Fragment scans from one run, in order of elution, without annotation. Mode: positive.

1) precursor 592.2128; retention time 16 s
122.0709,999;
123.0736,73;
144.0473,379;
145.0499,30;
265.1115,384;
266.1140,61

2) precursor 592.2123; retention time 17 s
122.0708,999;
123.0734,70;
144.0472,379;
145.0501,28;
265.1115,343;
266.1143,52

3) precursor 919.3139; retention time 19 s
122.0710,599;
123.0747,42;
144.0474,233;
265.1113,999;
266.1142,142;
267.1096,45

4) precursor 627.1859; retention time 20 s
122.0710,999;
123.0749,64;
144.0474,386;
145.0531,22;
265.1120,368;
266.1122,47;
624.0331,144

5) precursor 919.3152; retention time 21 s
122.0709,573;
144.0482,240;
145.0484,24;
146.0436,23;
265.1114,999;
266.1164,133;
267.1116,49

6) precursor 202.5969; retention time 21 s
69.0464,20;
81.0446,45;
82.0522,85;
85.0649,25;
102.0911,80;
110.0706,257;
122.0729,40;
123.0791,999;
124.0839,86;
137.0830,30;
144.0469,166;
162.0910,29;
174.0955,31

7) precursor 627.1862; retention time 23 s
122.0706,999;
123.0752,89;
144.0468,238;
265.1111,464;
266.1141,66;
542.0073,36;
623.0320,63;
624.0328,598;
625.0377,114

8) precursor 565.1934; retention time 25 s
122.0705,999;
123.0737,61;
144.0466,373;
265.1097,298;
266.1162,55

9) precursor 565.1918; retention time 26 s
122.0708,999;
123.0698,67;
144.0477,224;
265.1115,244;
266.1138,42

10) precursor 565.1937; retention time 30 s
122.0711,999;
123.0747,50;
144.0475,306;
265.1122,391;
266.1223,51

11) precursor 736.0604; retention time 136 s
115.0362,106;
130.9996,55;
377.0091,107;
622.0251,270;
644.0109,999;
645.0176,92

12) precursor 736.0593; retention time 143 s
115.0376,118;
130.9979,44;
377.0152,101;
602.0343,51;
622.0310,182;
644.0085,999;
645.0107,153

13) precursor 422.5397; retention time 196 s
131.0001,564;
149.0148,999;
167.0215,455;
233.0342,263;
393.9695,397

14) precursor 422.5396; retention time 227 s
131.0005,999;
149.0101,899;
167.0224,390

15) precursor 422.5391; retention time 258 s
112.9906,266;
131.0023,521;
149.0120,999;
167.0213,400

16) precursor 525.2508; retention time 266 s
122.0707,245;
123.0764,88;
124.0860,47;
144.0490,43;
154.0429,86;
243.1353,54;
265.1118,143;
283.1231,536;
284.1232,136;
285.1212,78;
404.1874,999;
405.1891,211;
406.1838,48;
523.2692,108

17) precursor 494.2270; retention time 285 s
122.0701,59;
123.0785,123;
178.0964,48;
273.1438,79;
299.1297,38;
313.1447,43;
494.2260,999

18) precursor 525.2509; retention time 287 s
110.0722,24;
122.0704,259;
123.0789,156;
124.0855,62;
139.0978,49;
144.0479,141;
154.0432,62;
238.1011,50;
253.1139,23;
263.0976,25;
264.1040,23;
265.1115,187;
266.1116,35;
283.1234,631;
284.1253,108;
285.1187,74;
291.1282,61;
386.1718,44;
387.1674,29;
404.1867,999;
405.1917,318;
406.1801,56

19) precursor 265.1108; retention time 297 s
81.0461,66;
82.0524,44;
110.0698,52;
122.0708,999;
123.0779,379;
124.0807,49;
126.0358,37;
130.9993,54;
137.0871,40;
144.0464,266;
145.0540,45;
149.0083,63;
154.0428,101;
248.0768,36;
265.1105,45

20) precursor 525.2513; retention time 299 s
110.0707,34;
122.0713,254;
123.0786,152;
124.0854,72;
139.0981,22;
144.0473,68;
154.0426,58;
238.1007,34;
243.1337,33;
253.1152,23;
264.1042,21;
265.1108,186;
266.1143,33;
283.1224,647;
284.1259,100;
285.1234,31;
386.1769,39;
404.1860,999;
405.1885,286;
406.1884,77

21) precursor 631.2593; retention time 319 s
325.1416,160;
326.1455,67;
367.1521,999;
368.1566,265;
369.1605,44

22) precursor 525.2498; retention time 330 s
122.0707,250;
123.0782,152;
124.0848,52;
139.0968,23;
144.0471,40;
154.0426,79;
238.1034,38;
243.1347,33;
253.1078,22;
263.0952,21;
265.1117,185;
266.1116,21;
283.1227,602;
284.1262,80;
285.1171,33;
386.1700,31;
404.1868,999;
405.1895,198;
406.1843,36

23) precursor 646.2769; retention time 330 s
339.1606,108;
340.1631,26;
381.1702,999;
382.1736,218;
383.1753,41

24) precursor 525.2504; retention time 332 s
110.0713,22;
122.0717,211;
123.0782,139;
124.0875,56;
139.0961,34;
144.0492,27;
154.0427,58;
167.0927,23;
221.1400,22;
238.1014,28;
249.1366,28;
253.1135,23;
265.1116,180;
266.1139,31;
283.1225,639;
284.1238,78;
285.1203,37;
386.1766,30;
404.1863,999;
405.1884,270;
406.1895,65

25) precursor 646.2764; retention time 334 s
339.1621,124;
340.1637,26;
381.1702,999;
382.1717,180;
383.1729,43;
644.0126,60

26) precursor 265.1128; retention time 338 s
81.0459,69;
122.0710,999;
123.0773,248;
124.0842,79;
126.0317,51;
144.0485,361;
149.0112,56

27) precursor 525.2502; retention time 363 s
110.0743,31;
122.0706,294;
123.0782,171;
124.0867,45;
139.0962,23;
144.0496,35;
154.0416,72;
238.1010,30;
253.1145,38;
263.0999,21;
265.1116,205;
266.1146,35;
283.1219,786;
284.1239,143;
386.1758,30;
404.1863,999;
405.1897,216;
406.1882,50

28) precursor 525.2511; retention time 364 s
122.0716,150;
123.0778,104;
124.0847,53;
139.0969,21;
144.0480,29;
154.0434,69;
238.1019,21;
243.1340,30;
253.1139,20;
263.0927,21;
265.1103,135;
266.1118,24;
283.1209,498;
284.1288,71;
285.1228,26;
386.1709,39;
404.1867,999;
405.1903,196;
406.1842,51

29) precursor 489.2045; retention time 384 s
100.9883,37;
131.0024,195;
149.0118,332;
167.0235,203;
190.9525,77;
228.9675,249;
246.9790,999;
247.9864,33;
248.9773,86;
264.9913,170;
311.1254,81;
341.1304,94;
397.1601,280;
398.1635,90;
415.1682,554;
416.1711,98;
433.1781,34

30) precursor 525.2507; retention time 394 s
110.0725,26;
122.0714,240;
123.0793,85;
144.0477,52;
154.0438,77;
221.1384,29;
238.1024,34;
243.1347,43;
263.0928,30;
265.1106,231;
283.1226,504;
284.1231,118;
285.1158,28;
357.0774,30;
387.1632,29;
404.1862,999;
405.1896,236;
406.1833,75

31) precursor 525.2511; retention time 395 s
110.0705,49;
122.0709,148;
123.0792,118;
124.0836,58;
144.0485,29;
154.0429,93;
238.1062,46;
249.1267,26;
253.1066,47;
265.1102,165;
266.1161,25;
267.1079,28;
283.1222,659;
284.1269,73;
285.1211,42;
386.1788,54;
404.1866,999;
405.1858,338;
406.1967,78;
423.1793,26;
465.1895,39

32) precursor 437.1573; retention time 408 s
201.0530,241;
202.0598,999;
203.0630,121;
216.0750,61;
220.0710,21;
244.0703,546;
245.0734,96;
262.0811,21;
314.1432,22;
315.1526,56;
395.1481,49;
437.1579,816

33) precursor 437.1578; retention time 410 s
176.0839,9;
179.0686,7;
201.0513,65;
202.0600,319;
203.0629,29;
216.0775,39;
243.0618,7;
244.0704,215;
245.0754,34;
269.1454,7;
285.1507,8;
297.1479,14;
313.1409,16;
314.1446,25;
315.1483,38;
339.1572,10;
357.1622,11;
377.1424,8;
381.1793,13;
395.1470,77;
396.1496,20;
437.1578,999

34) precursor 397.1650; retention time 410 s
174.1047,50;
175.0730,33;
176.0818,185;
177.0882,40;
239.1435,93;
253.1232,34;
254.1310,40;
257.1501,55;
267.1378,260;
268.1414,91;
269.1506,44;
270.1254,102;
271.1315,42;
285.1477,318;
286.1498,38;
295.1321,85;
298.1202,66;
313.1433,999;
314.1475,190;
337.1422,34;
355.1576,53;
356.1587,35

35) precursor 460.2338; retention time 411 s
151.0788,48;
176.0827,65;
267.1381,177;
268.1415,36;
285.1461,152;
286.1507,28;
295.1333,148;
297.1494,150;
298.1559,35;
313.1438,999;
314.1467,244;
327.1598,46;
337.1447,268;
338.1462,30;
339.1603,459;
340.1608,82;
355.1557,322;
356.1581,102;
381.1702,634;
382.1732,185;
383.1726,37;
397.1653,69

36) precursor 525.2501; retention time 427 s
122.0704,162;
123.0798,85;
124.0838,65;
154.0423,93;
253.1116,52;
265.1130,209;
283.1227,712;
284.1197,56;
339.1541,72;
379.1455,51;
381.1715,132;
386.1776,48;
404.1880,999;
405.1885,290;
406.1847,62

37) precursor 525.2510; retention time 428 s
122.0714,124;
123.0773,154;
124.0850,42;
154.0412,73;
253.1081,67;
265.1110,171;
283.1227,517;
284.1240,43;
285.1180,63;
339.1636,66;
381.1680,45;
404.1868,999;
405.1918,200;
406.1834,66

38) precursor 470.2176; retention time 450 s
151.0768,156;
175.0731,55;
177.0897,60;
191.0687,136;
192.0745,55;
219.1031,97;
233.0813,92;
281.1589,82;
299.1653,136;
309.1501,837;
310.1521,169;
323.1639,63;
327.1572,255;
328.1592,93;
341.1758,366;
342.1750,88;
351.1604,108;
369.1710,999;
370.1728,235;
383.1854,82;
411.1804,488;
412.1844,150

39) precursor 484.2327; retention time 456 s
147.0779,21;
165.0905,162;
189.0909,67;
207.1013,999;
208.1045,152;
231.1013,163;
232.1057,23;
249.1111,145

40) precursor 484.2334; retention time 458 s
147.0801,26;
165.0907,162;
189.0910,96;
207.1015,999;
208.1049,145;
231.1016,152;
232.1052,25;
249.1120,103

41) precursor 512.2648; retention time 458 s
147.0807,23;
165.0919,91;
189.0924,79;
207.1017,999;
208.1038,136;
231.0996,127;
232.1020,28;
249.1132,215;
262.0862,25;
325.1792,38;
353.1755,52;
395.1875,112;
407.1828,29;
509.2509,117;
510.2537,59;
512.2639,290

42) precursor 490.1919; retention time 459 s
207.1019,68;
283.1704,81;
311.1627,213;
312.1690,42;
325.1809,64;
353.1742,432;
354.1790,108;
355.1811,23;
395.1855,999;
396.1880,251;
397.1950,37;
490.1929,468

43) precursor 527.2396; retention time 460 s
122.0697,38;
147.0805,29;
165.0885,93;
189.0891,58;
191.1069,27;
207.1011,999;
208.1052,143;
231.0992,113;
249.1105,78;
265.1125,44;
283.1250,128;
353.1749,95;
381.1747,32;
395.1844,178;
404.1879,203;
405.1881,84

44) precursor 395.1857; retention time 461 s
173.0956,71;
174.1044,73;
175.0760,114;
253.1276,52;
265.1573,191;
268.1436,107;
269.1504,53;
283.1296,62;
283.1697,999;
284.1741,209;
293.1544,178;
294.1591,73;
296.1386,196;
311.1641,671;
312.1685,90;
325.1788,414;
326.1816,126;
327.1887,48;
338.1553,121;
353.1745,747;
354.1785,189;
395.1851,194

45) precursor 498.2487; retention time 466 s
147.0805,31;
165.0912,139;
203.1059,31;
207.1019,999;
208.1052,129;
221.1162,38;
245.1188,76;
249.1125,127;
250.1157,21;
275.1263,21

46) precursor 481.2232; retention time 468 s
147.0815,37;
165.0918,344;
203.1059,37;
204.1082,26;
207.1016,999;
208.1048,118;
221.1180,40;
245.1166,69;
249.1101,31;
275.1286,20;
477.2262,21;
478.3363,30

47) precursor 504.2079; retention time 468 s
246.9912,261;
321.2035,124;
339.2221,461;
504.2101,999

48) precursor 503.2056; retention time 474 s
228.9833,47;
339.2258,94;
357.2305,116;
461.1978,71;
503.2075,999

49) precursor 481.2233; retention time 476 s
137.0976,24;
147.0793,49;
149.0955,24;
165.0903,495;
166.0952,61;
175.1164,24;
189.0874,40;
191.1086,62;
203.1073,384;
204.1082,53;
205.1201,63;
207.1009,999;
208.1051,154;
209.1072,28;
221.1177,27;
231.1026,51;
245.1166,240;
246.1223,50;
249.1125,25;
337.1819,29;
379.1907,63;
439.2170,32

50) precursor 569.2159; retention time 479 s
297.1461,51;
339.1593,240;
340.1665,74;
381.1705,999;
382.1750,258;
383.1784,29;
404.1575,30;
422.1711,24;
569.2177,93

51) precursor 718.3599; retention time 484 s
122.0701,52;
144.0486,20;
147.0783,21;
165.0909,124;
184.0725,161;
207.1010,999;
208.1043,145;
249.1133,53;
265.1115,38;
267.2670,24;
270.3119,22;
339.2834,38;
479.2083,71;
577.5211,93;
578.5162,33;
579.5348,301;
580.5373,76;
581.5434,26;
585.2581,21;
718.3584,144

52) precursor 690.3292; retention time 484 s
147.0797,52;
165.0913,151;
166.0941,26;
184.0725,31;
207.1016,999;
208.1040,154;
209.1031,21;
249.1157,23;
437.1958,25;
479.2078,74;
480.2098,26;
489.1955,49

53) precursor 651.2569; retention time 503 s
207.1047,39;
651.2583,999

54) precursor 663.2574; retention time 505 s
282.0895,79;
283.0931,55;
339.1454,53;
381.1680,381;
382.1709,99;
404.1607,174;
405.1659,59;
422.1693,108;
622.0292,448;
661.3480,57;
663.2562,999

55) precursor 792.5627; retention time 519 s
184.0732,101;
185.0771,28;
265.2528,52;
267.2691,50;
339.2909,46;
341.3054,59;
352.2854,56;
604.5371,21;
605.5508,999;
606.5547,435;
607.5568,88

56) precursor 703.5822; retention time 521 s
184.0740,999;
185.0819,52;
339.2862,48;
587.4973,43;
603.5461,58;
701.5763,44;
703.5826,392

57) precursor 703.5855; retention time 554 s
184.0729,999;
339.2923,77;
411.3405,56;
425.3589,44;
426.3697,51;
433.3229,37;
565.5119,76;
604.5438,40;
701.5714,104;
703.5851,912

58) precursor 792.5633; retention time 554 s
184.0736,285;
185.0757,68;
186.0790,44;
265.2531,55;
267.2686,34;
339.2897,48;
341.3054,51;
352.2851,75;
605.5519,999;
606.5549,479;
607.5573,97;
789.6116,29

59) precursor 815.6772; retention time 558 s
124.9979,25;
184.0735,999;
185.0765,76;
207.9997,198;
265.2534,20;
321.2373,45;
352.2845,21;
559.4363,28;
605.5471,57;
606.5513,27;
627.5327,33;
629.5452,60;
630.5515,29;
631.5654,199;
632.5712,106;
633.5732,25;
812.5383,49;
812.6119,62;
813.5496,23;
813.6191,63;
815.6774,459

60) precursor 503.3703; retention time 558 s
345.1614,173;
401.2250,999;
402.2280,264;
403.2335,48;
457.2871,240;
458.2927,61;
503.3714,79

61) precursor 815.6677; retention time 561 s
184.0734,999;
185.0766,63;
207.9987,153;
321.2417,46;
605.5503,46;
606.5542,33;
627.5383,23;
628.5403,22;
629.5516,44;
630.5443,21;
631.5674,174;
632.5667,82;
812.5439,38;
812.6167,75;
813.5507,31;
813.6318,48;
815.6760,394

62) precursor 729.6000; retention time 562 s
124.9997,25;
184.0730,999;
185.0728,26;
591.5419,26;
603.5398,36;
729.6013,212

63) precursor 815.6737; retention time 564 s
184.0735,999;
185.0764,75;
207.9986,176;
321.2423,45;
495.4410,21;
559.4331,27;
605.5488,51;
606.5560,22;
627.5352,24;
629.5554,53;
630.5487,31;
631.5670,191;
632.5724,89;
812.6165,105;
813.5519,35;
813.6232,71;
815.6738,471

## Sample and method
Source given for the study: food metagenome
Instrument: maXis
Run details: method: C18 RP-UHPLC, positive mode, maXis Impact; extract: ethanol
Data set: GFOP - Food - Plate8 normalLQ
MassIVE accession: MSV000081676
